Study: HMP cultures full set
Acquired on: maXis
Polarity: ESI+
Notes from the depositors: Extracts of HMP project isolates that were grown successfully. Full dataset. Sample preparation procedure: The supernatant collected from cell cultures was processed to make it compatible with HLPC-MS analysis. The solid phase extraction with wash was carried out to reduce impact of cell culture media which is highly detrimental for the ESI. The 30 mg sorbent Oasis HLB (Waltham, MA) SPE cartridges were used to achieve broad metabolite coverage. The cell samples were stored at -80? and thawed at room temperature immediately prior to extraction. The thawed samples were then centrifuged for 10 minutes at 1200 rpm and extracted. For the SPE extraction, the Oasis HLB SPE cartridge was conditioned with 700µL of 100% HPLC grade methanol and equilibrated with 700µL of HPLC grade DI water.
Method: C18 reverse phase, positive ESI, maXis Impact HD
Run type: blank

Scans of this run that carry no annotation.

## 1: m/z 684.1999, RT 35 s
91.0536(210)
167.0560(561)
225.0440(999)
239.0945(716)
283.0281(178)
285.0121(561)
286.0246(246)
299.0610(516)
300.0657(214)
304.0205(182)
355.0733(611)
356.0692(292)
359.0299(985)
429.0876(926)
430.0916(725)
431.0794(210)
491.0591(233)
563.0636(164)

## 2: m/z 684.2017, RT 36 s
91.0561(211)
167.0565(204)
223.0616(228)
223.9383(143)
225.0436(836)
239.0974(445)
242.0881(139)
267.0025(200)
285.0088(442)
299.0617(306)
300.0573(129)
355.0714(605)
357.0687(200)
359.0308(364)
429.0894(999)
430.0865(282)
431.0894(262)
684.2112(170)

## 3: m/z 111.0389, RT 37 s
79.0153(120)
87.0026(506)
88.0222(999)
96.0097(347)
97.0277(989)
99.0199(68)
100.0296(89)
105.0153(193)

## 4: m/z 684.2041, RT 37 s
167.0529(454)
209.0101(274)
225.0402(464)
239.0946(682)
295.1154(127)
299.0626(619)
344.9786(127)
355.0693(703)
356.0711(260)
359.0289(338)
404.7576(144)
429.0877(999)
430.0914(524)
431.0830(257)
432.0920(137)
549.0320(134)
651.1479(250)
684.2017(345)

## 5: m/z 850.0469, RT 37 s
175.9889(144)
245.9498(104)
246.9206(101)
247.9396(96)
248.9167(109)
299.9274(81)
329.9714(101)
411.9386(94)
494.9103(76)
511.3451(109)
523.9554(126)
564.0092(73)
635.9504(86)
675.9799(121)
693.9949(89)
808.0021(999)
809.0077(147)
810.0226(73)

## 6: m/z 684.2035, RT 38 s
91.0543(287)
167.0557(740)
209.0074(299)
225.0450(752)
226.0448(203)
239.0897(310)
282.0538(191)
299.0571(597)
300.0620(322)
343.0023(231)
355.0707(657)
359.0288(366)
360.0402(235)
361.0318(370)
429.0882(999)
430.0883(816)
431.0920(494)
684.2069(299)

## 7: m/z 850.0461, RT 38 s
149.9486(70)
225.0721(63)
235.9806(63)
245.9383(63)
246.9209(107)
247.9192(107)
247.9436(75)
315.9426(87)
331.0037(75)
339.9377(83)
411.9479(68)
490.7729(68)
498.6064(68)
523.9565(97)
675.9782(134)
696.0045(68)
808.0038(999)
809.0067(297)

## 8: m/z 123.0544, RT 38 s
79.0189(73)
88.0231(999)
97.0277(502)
100.0313(67)
111.0354(42)
123.0534(172)

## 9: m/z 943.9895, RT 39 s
132.9888(114)
140.0686(159)
307.0069(114)
383.9160(141)
472.8551(118)
501.6747(104)
524.8051(95)
549.7545(95)
585.2910(104)
593.7610(141)
597.7255(104)
623.7122(86)
624.7963(109)
640.7700(86)
654.5338(132)
676.7047(82)
677.9269(132)
944.0020(999)

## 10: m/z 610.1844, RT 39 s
167.0547(320)
225.0435(314)
239.0968(369)
266.9965(123)
268.9846(116)
283.0393(242)
285.0042(343)
297.0886(194)
299.0583(637)
301.0641(152)
355.0682(999)
356.0727(220)
357.0581(184)
400.9838(126)
402.9673(233)
489.0458(191)
491.0615(175)
577.1481(123)

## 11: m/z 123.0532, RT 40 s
79.0190(277)
79.0488(74)
88.0224(787)
95.0503(65)
97.0274(999)
106.0320(85)
109.0368(77)
123.0527(433)

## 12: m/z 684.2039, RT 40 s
167.0568(701)
223.0703(235)
225.0432(377)
226.0444(216)
227.0385(149)
239.0953(796)
285.0026(187)
299.0648(365)
303.0218(162)
304.0247(162)
355.0730(640)
359.0278(571)
373.0822(193)
418.9930(174)
429.0926(999)
430.0874(263)
431.0770(336)
684.1939(165)

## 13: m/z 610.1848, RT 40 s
109.0683(86)
167.0524(321)
210.0045(90)
225.0525(97)
239.0983(228)
266.9932(88)
283.0294(131)
285.0099(312)
287.0084(124)
299.0641(426)
300.0644(109)
301.0587(109)
355.0702(999)
356.0728(376)
357.0493(81)
381.4576(86)
415.0361(86)
418.9953(207)

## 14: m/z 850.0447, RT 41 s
140.0692(68)
185.9559(68)
214.9191(68)
228.9150(102)
243.9460(68)
245.9352(166)
263.9421(107)
302.9202(79)
304.9236(85)
382.8602(68)
527.8768(71)
564.9544(116)
655.9771(87)
675.9595(124)
675.9946(99)
693.9845(85)
807.9965(999)
809.0047(364)

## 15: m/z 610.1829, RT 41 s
167.0550(360)
225.0370(192)
239.0978(373)
240.0945(118)
241.0933(121)
268.9693(113)
285.0081(321)
297.0823(118)
299.0595(613)
300.0646(242)
327.9398(92)
342.9957(116)
355.0707(999)
356.0707(321)
371.0985(105)
416.0387(95)
418.9857(116)
429.0820(95)

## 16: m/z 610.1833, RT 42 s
167.0574(95)
223.0644(119)
225.0352(236)
239.0957(177)
240.0958(238)
285.0105(377)
298.0718(92)
299.0615(561)
301.0421(90)
355.0725(999)
356.0809(107)
357.0691(105)
373.0847(289)
414.4919(105)
415.0453(107)
417.0318(112)
420.0016(107)
610.1812(90)

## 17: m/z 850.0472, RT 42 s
144.0016(56)
245.9390(182)
256.9644(67)
299.9306(85)
328.9612(61)
340.9196(83)
359.9599(70)
416.8456(63)
461.9911(61)
510.7812(67)
543.9521(70)
546.8107(77)
552.8143(61)
674.7505(59)
675.9796(81)
807.9971(999)
808.0875(65)
809.0165(272)

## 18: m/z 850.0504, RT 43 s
132.9915(58)
140.0057(55)
140.0676(77)
164.9627(58)
243.9429(131)
246.9173(100)
247.9256(73)
285.0021(69)
364.9200(66)
451.9479(95)
456.7558(58)
528.2785(69)
655.9766(104)
675.9893(166)
807.8346(84)
808.0066(999)
809.0150(188)
809.9947(69)

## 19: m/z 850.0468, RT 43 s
86.9765(46)
153.9807(51)
210.8961(46)
232.9152(51)
234.9620(46)
245.9301(62)
248.9173(48)
319.9247(71)
431.9475(56)
655.9761(53)
675.9810(101)
687.7263(49)
693.9960(58)
716.7676(55)
808.0023(999)
808.9990(252)
810.0060(76)
850.0571(132)

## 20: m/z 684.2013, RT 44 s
90.9781(113)
149.0438(187)
167.0575(145)
225.0426(273)
239.0948(337)
285.0135(115)
297.0833(126)
299.0640(288)
313.1143(138)
355.0683(626)
359.0291(456)
360.0298(228)
371.1029(217)
429.0940(999)
430.0883(447)
431.0827(309)
447.1030(124)
684.1994(168)

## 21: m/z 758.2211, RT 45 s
167.0563(367)
225.0435(527)
239.0935(367)
241.0905(229)
268.9797(229)
295.1014(225)
299.0615(999)
300.0602(321)
302.0641(197)
344.9726(202)
355.0609(495)
359.0218(348)
360.0193(202)
429.0863(403)
503.0980(477)
504.1226(206)
614.3206(202)
758.2308(339)

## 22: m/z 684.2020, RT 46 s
149.0451(201)
167.0581(345)
225.0448(491)
226.0401(135)
239.0937(548)
240.0953(172)
281.0595(120)
286.0083(196)
299.0629(255)
355.0661(453)
356.0713(132)
359.0268(331)
360.0258(149)
429.0453(120)
429.0862(999)
430.0866(335)
447.0898(116)
684.1978(194)

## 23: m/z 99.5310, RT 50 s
83.0483(999)

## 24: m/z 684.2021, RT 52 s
91.0565(383)
167.0556(521)
225.0482(321)
239.0959(567)
240.0958(149)
295.1035(189)
297.0793(184)
299.0683(211)
355.0722(829)
356.0708(302)
357.0665(178)
359.0312(494)
360.0309(216)
429.0916(999)
430.0846(524)
431.0867(370)
432.0868(149)
447.0999(157)

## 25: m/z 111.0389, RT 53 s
79.0265(81)
79.0533(84)
79.0936(60)
82.0365(62)
83.9006(105)
87.0053(316)
87.1195(84)
88.0233(644)
89.0217(62)
96.0094(702)
96.0516(62)
97.0269(999)
99.0097(86)

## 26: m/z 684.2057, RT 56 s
167.0559(316)
223.0617(128)
225.0439(278)
226.0423(209)
239.0968(537)
268.9878(166)
299.0601(282)
343.0035(134)
355.0742(476)
356.0691(187)
357.0619(112)
359.0239(227)
418.9991(114)
429.0871(999)
430.0880(232)
431.0918(171)
489.0668(125)
684.2038(128)

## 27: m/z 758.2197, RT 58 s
167.0562(145)
225.0409(191)
239.0945(395)
240.0922(102)
283.0345(166)
285.0079(142)
299.0594(999)
300.0582(185)
344.9803(134)
355.0701(344)
359.0226(325)
371.0973(119)
429.0848(419)
430.0892(117)
503.1086(387)
504.1090(234)
521.1103(104)
758.2172(185)

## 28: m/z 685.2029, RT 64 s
149.0455(174)
167.0539(158)
169.0537(190)
225.0412(510)
239.0957(882)
266.9970(295)
268.9780(239)
285.0109(218)
299.0628(518)
300.0586(166)
355.0552(158)
355.0800(210)
359.0251(392)
360.0315(162)
361.0268(226)
429.0873(999)
431.0923(360)
448.0918(162)

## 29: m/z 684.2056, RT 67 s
167.0583(561)
225.0394(471)
227.0226(171)
239.0961(382)
285.0160(160)
287.0006(193)
299.0551(140)
300.0587(209)
344.9869(201)
355.0699(350)
357.0700(151)
359.0284(374)
371.1038(179)
429.0900(999)
430.0805(204)
431.0885(157)
432.0905(206)
597.9481(171)

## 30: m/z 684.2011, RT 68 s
167.0561(428)
225.0403(357)
239.1009(349)
285.0148(267)
299.0622(380)
342.9988(160)
355.0819(242)
356.0645(180)
357.0695(163)
359.0266(400)
360.0335(172)
373.0731(138)
418.9907(293)
429.0859(999)
430.0969(346)
431.0906(394)
489.0481(149)
684.2042(298)

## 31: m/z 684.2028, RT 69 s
91.0582(407)
149.0508(182)
167.0533(274)
223.0571(191)
225.0427(629)
227.0490(204)
239.0934(607)
295.1041(207)
299.0610(521)
342.9917(237)
355.0702(604)
356.0697(216)
359.0250(521)
361.0138(142)
429.0907(999)
430.0876(493)
431.0858(194)
684.2018(216)

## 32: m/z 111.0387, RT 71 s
79.0170(132)
87.0034(784)
88.0232(999)
88.0710(42)
89.0198(78)
96.0095(607)
97.0287(700)
98.0313(66)
99.0113(96)
100.0092(69)
105.0121(377)
106.0170(75)

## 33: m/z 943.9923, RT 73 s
80.9463(91)
287.2118(125)
321.8994(151)
390.9358(99)
447.9525(99)
466.8621(130)
490.1940(78)
498.9084(112)
576.7011(82)
624.6237(78)
656.7700(99)
671.2725(108)
702.6618(69)
750.6876(82)
804.6761(65)
813.8056(143)
840.6950(82)
943.9926(999)

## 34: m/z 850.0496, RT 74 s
243.9403(113)
245.9266(58)
246.9237(140)
252.9706(42)
431.9515(42)
494.8050(54)
518.7359(41)
543.9495(49)
562.7502(37)
563.9772(89)
583.9659(68)
635.9587(37)
675.9932(66)
693.9931(37)
767.9879(45)
807.9999(999)
809.0087(109)
850.0433(79)

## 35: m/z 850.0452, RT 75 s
132.9876(87)
140.0689(53)
175.9814(55)
245.9377(68)
246.9260(62)
277.9209(53)
349.9746(53)
399.8569(55)
431.9409(121)
523.9577(64)
568.7967(53)
675.9725(113)
694.0225(57)
695.9907(102)
755.6591(57)
807.9996(999)
808.9991(215)
850.0506(166)

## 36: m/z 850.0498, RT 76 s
159.9724(69)
169.0155(67)
215.9862(72)
245.9303(82)
247.9344(77)
248.9233(67)
346.1154(64)
348.9648(72)
374.8497(84)
380.7427(87)
451.9528(158)
675.9912(185)
676.9955(106)
693.9787(87)
807.9954(999)
808.9902(134)
810.0141(67)
850.0470(205)

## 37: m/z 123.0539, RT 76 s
79.0197(231)
80.0492(82)
88.0230(999)
96.0539(31)
97.0286(556)
100.0315(43)
111.0373(32)
120.0380(32)
123.0530(303)

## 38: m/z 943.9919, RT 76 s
227.9861(96)
359.0736(202)
464.7621(96)
513.8011(111)
536.8045(146)
538.7742(111)
602.6612(146)
618.0043(106)
644.8063(106)
676.8853(106)
748.8888(166)
760.7109(131)
773.6651(111)
805.6436(111)
805.7498(151)
806.7939(106)
940.9884(101)
943.9910(999)

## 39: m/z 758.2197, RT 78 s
149.0424(290)
167.0531(170)
225.0463(575)
239.0932(329)
265.0254(163)
268.9845(155)
281.0446(159)
283.0237(214)
286.0104(159)
299.0642(999)
300.0611(329)
344.9480(186)
355.0731(214)
359.0266(274)
429.0856(488)
503.1027(646)
504.1071(170)
505.1002(178)

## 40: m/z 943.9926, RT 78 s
386.8740(71)
398.8926(61)
410.8403(55)
506.7699(55)
514.9426(80)
548.8463(61)
552.8221(71)
566.7451(71)
590.6505(68)
598.7852(80)
630.8525(58)
666.8127(74)
743.6298(58)
786.7305(74)
826.7811(58)
831.5361(65)
880.3664(86)
943.9841(999)

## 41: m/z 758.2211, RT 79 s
147.0652(176)
167.0527(444)
225.0484(384)
227.0209(217)
239.0957(785)
285.0206(205)
299.0615(999)
300.0536(167)
355.0724(384)
359.0345(180)
371.0984(217)
415.0367(186)
429.0900(224)
503.1088(397)
504.1045(167)
504.1327(259)
505.1105(261)
758.2155(224)

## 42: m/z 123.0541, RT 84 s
79.0070(31)
79.0189(132)
87.9962(37)
88.0230(999)
89.0249(37)
93.8757(37)
95.0494(31)
97.0280(799)
98.0301(44)
106.0315(38)
109.0415(43)
111.0392(31)
123.0567(253)

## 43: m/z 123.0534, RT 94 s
79.0167(136)
88.0228(999)
95.0621(31)
97.0275(754)
100.0306(118)
102.0317(38)
111.0407(146)
123.0559(270)

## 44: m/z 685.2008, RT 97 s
91.0614(168)
149.0445(209)
167.0554(377)
225.0441(913)
226.0461(227)
227.0440(250)
229.0024(204)
239.0987(232)
299.0598(327)
300.0598(286)
355.0710(831)
357.0744(272)
359.0250(554)
429.0854(999)
430.0894(200)
432.0799(186)
447.1076(209)
588.9554(182)

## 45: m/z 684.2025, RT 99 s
149.0425(163)
167.0522(253)
225.0428(489)
226.0500(181)
239.0967(253)
241.0911(232)
267.0009(199)
286.0103(181)
299.0639(196)
355.0712(235)
356.0735(245)
357.0592(163)
359.0275(305)
360.0267(247)
401.0003(160)
429.0902(999)
430.1007(266)
684.1939(166)

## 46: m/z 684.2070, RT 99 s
167.0564(546)
225.0453(333)
239.0945(639)
240.0893(158)
285.0034(244)
299.0557(233)
355.0697(731)
356.0739(233)
359.0270(673)
360.0362(244)
361.0270(350)
373.0832(182)
429.0908(999)
429.1286(278)
430.0924(738)
431.0977(213)
432.0892(148)
684.2065(295)

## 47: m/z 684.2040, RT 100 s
149.0468(274)
167.0574(407)
225.0451(637)
239.0914(506)
240.0945(202)
267.0022(209)
283.0298(212)
285.0017(253)
299.0639(462)
355.0728(681)
356.0750(215)
357.0892(192)
359.0258(397)
402.9610(291)
429.0829(999)
430.0900(301)
431.0898(373)
684.2014(380)

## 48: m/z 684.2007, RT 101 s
167.0577(196)
225.0409(264)
239.0939(260)
240.0999(92)
285.0098(114)
299.0628(326)
355.0671(266)
356.0714(158)
357.0691(95)
359.0258(249)
371.1111(99)
421.0062(99)
426.2342(99)
429.0877(999)
430.0901(400)
431.0873(198)
448.0934(103)
684.1999(141)

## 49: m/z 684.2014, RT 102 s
149.0411(195)
167.0538(172)
225.0410(348)
239.0929(426)
285.0096(241)
295.1058(228)
299.0596(303)
301.0547(176)
355.0706(417)
357.0652(244)
359.0298(527)
371.1017(312)
418.9929(250)
429.0898(999)
430.0922(687)
431.0843(244)
597.9442(179)
684.2021(417)

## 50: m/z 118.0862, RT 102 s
91.0415(67)
97.0261(85)
118.0842(999)

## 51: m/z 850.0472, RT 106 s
149.9479(104)
175.9859(120)
185.9545(117)
187.9459(87)
234.9653(110)
250.9122(157)
346.9935(104)
349.0003(90)
355.9536(104)
433.8504(90)
524.6533(110)
655.9847(90)
675.9847(194)
676.0335(94)
695.9814(117)
807.9962(999)
808.9663(144)
809.0073(234)

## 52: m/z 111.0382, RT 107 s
79.0210(161)
86.9373(50)
87.0019(279)
87.9602(62)
88.0232(999)
89.0251(58)
91.0298(45)
96.0096(793)
97.0271(520)
97.9902(58)
99.0112(126)
100.0325(165)
105.0157(64)

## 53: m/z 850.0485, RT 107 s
182.9723(108)
210.9240(94)
225.9364(83)
243.9424(122)
245.9559(97)
246.9201(94)
255.9137(83)
259.9849(117)
540.8877(85)
543.9827(97)
615.7778(91)
655.9755(202)
675.9527(108)
695.9785(102)
701.8677(134)
808.0001(999)
809.0135(299)
850.0453(174)

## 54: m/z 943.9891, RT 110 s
140.0685(122)
162.0471(118)
266.0643(90)
464.9088(106)
598.8632(90)
610.7732(98)
696.7793(106)
706.7526(94)
718.7846(98)
743.6539(98)
802.6609(110)
804.2214(130)
832.1943(90)
832.8531(90)
837.7753(138)
857.6173(87)
902.0265(87)
943.9903(999)

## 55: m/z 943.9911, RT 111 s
80.9466(90)
200.9410(94)
268.9205(75)
384.8363(71)
440.8398(118)
469.9489(90)
523.8188(106)
542.8141(118)
581.8856(130)
594.6339(98)
628.8516(75)
690.7645(98)
717.1459(79)
753.7949(102)
760.6979(83)
868.7600(79)
890.3944(79)
943.9912(999)

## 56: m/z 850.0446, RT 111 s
182.9589(85)
194.0013(115)
245.9376(233)
246.9231(184)
264.9299(85)
315.9711(112)
319.9288(89)
320.9214(85)
408.8427(102)
431.9337(89)
451.9448(108)
543.9584(164)
632.3262(105)
675.9734(250)
773.7421(82)
808.0095(999)
808.9951(128)
850.0524(89)

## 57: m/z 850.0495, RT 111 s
175.9911(95)
203.9575(83)
216.0494(78)
225.9305(81)
228.9109(95)
236.9592(149)
245.9369(128)
246.9550(78)
292.9252(95)
544.6443(95)
563.9828(83)
668.8114(110)
675.9950(194)
678.0009(113)
695.9948(230)
784.7686(89)
808.0017(999)
809.0028(391)

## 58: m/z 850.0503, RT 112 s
121.9973(112)
138.9977(93)
155.9837(112)
183.9574(140)
185.9528(140)
202.9635(86)
225.9993(102)
245.9338(313)
268.0019(96)
300.9285(102)
329.9771(140)
359.9983(102)
656.9522(124)
660.9758(134)
675.9958(201)
808.0055(999)
808.9776(153)
810.0092(134)

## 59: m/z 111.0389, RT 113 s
78.9973(62)
79.0190(71)
87.0019(274)
88.0228(933)
88.0964(55)
96.0083(424)
97.0283(999)
99.0126(80)
100.0359(107)
105.0156(64)

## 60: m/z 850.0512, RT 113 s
167.0462(84)
206.0161(95)
215.9694(73)
243.9407(213)
245.9344(230)
248.9149(123)
272.9704(73)
299.9309(132)
318.8986(84)
396.7583(84)
431.9426(129)
655.9739(149)
675.9791(219)
677.0062(81)
807.9995(999)
808.9961(303)
810.0092(112)
850.0499(185)

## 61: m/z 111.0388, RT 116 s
79.0195(202)
87.0019(149)
88.0238(999)
88.1154(46)
90.9446(54)
96.0106(193)
97.0274(709)
99.0126(63)
100.0132(63)
100.1226(59)
105.0168(67)
108.0221(63)

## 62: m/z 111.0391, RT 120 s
79.0186(225)
87.0041(361)
87.1016(33)
88.0222(999)
90.0087(45)
96.0096(266)
96.0613(37)
97.0278(825)
98.0138(33)
100.0305(41)
105.0162(32)
111.0375(42)

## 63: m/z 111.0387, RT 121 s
77.9993(151)
79.0186(102)
87.0049(348)
88.0230(871)
88.1246(35)
89.0137(75)
95.0712(42)
95.9838(69)
96.0099(529)
97.0058(69)
97.0278(999)
99.0136(135)
105.0135(255)
108.0167(82)
109.0382(122)
111.0408(75)

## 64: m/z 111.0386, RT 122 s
79.0196(186)
83.0581(49)
87.0054(399)
88.0233(999)
94.0301(37)
96.0090(371)
97.0275(989)
98.0262(49)
102.0316(81)
105.0152(91)
108.0287(67)

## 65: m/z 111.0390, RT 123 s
78.9813(35)
79.0206(110)
87.0044(322)
88.0230(928)
96.0092(419)
97.0281(999)
98.0282(60)
99.0138(79)
100.0330(51)
105.0140(91)
106.0167(39)

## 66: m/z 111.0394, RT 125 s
79.0174(37)
87.0038(237)
88.0224(783)
90.0124(59)
91.0274(43)
95.0307(52)
96.0093(546)
96.1028(56)
97.0280(999)
99.0142(41)
105.0143(105)
107.0098(37)

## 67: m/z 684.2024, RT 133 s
91.0568(159)
149.0455(225)
167.0544(281)
225.0431(762)
239.0956(609)
283.9142(156)
285.0110(437)
299.0636(300)
343.0139(175)
355.0728(353)
356.0670(240)
359.0319(356)
373.0880(190)
429.0891(999)
430.0888(646)
431.0886(244)
563.0944(153)
684.2037(231)

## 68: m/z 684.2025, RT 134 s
167.0574(368)
225.0424(218)
226.0471(138)
239.0947(422)
241.1004(129)
285.0090(299)
299.0646(305)
300.0694(174)
301.0096(147)
342.9962(185)
355.0673(374)
359.0324(646)
360.0270(230)
429.0888(999)
430.0910(709)
431.0967(323)
597.9423(194)
684.1950(161)

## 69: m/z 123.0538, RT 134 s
79.0163(186)
88.0229(999)
97.0281(627)
100.0292(195)
105.9334(168)
111.0382(74)
123.0543(615)

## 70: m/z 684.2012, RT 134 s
167.0546(227)
168.0483(101)
223.0663(121)
225.0423(458)
239.0928(196)
285.0106(233)
297.0857(112)
299.0624(269)
355.0693(506)
359.0258(169)
373.0896(156)
418.9941(99)
429.0896(999)
430.0935(174)
431.0849(275)
432.0865(106)
489.0569(101)
684.2057(334)

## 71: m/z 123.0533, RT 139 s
79.0183(176)
80.0452(35)
88.0222(999)
88.0935(50)
91.0296(45)
97.0279(726)
100.0307(101)
102.0266(50)
102.0419(62)
109.0370(133)
111.0382(124)
120.0479(41)
123.0535(350)

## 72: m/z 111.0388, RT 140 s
87.0029(999)
88.0214(596)
94.0384(143)
96.0076(748)
97.0299(448)
99.0139(170)
105.0138(242)
111.0424(399)

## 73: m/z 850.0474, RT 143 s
175.9949(61)
190.9221(61)
236.9807(54)
243.9408(109)
245.9373(152)
247.9229(68)
252.1096(54)
271.9194(59)
335.9216(52)
671.2854(50)
675.9788(61)
724.7764(76)
807.9998(999)
808.0771(59)
808.4069(105)
809.0055(87)
809.0576(54)
850.0475(100)

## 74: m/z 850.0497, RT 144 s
80.9463(84)
153.0022(56)
163.9495(62)
245.9393(138)
246.9183(121)
268.9643(62)
317.9508(109)
363.8529(78)
389.9473(56)
516.5336(70)
517.1702(58)
543.9568(103)
576.9743(68)
675.9810(183)
708.3403(66)
807.9957(999)
809.0129(103)
850.0465(201)
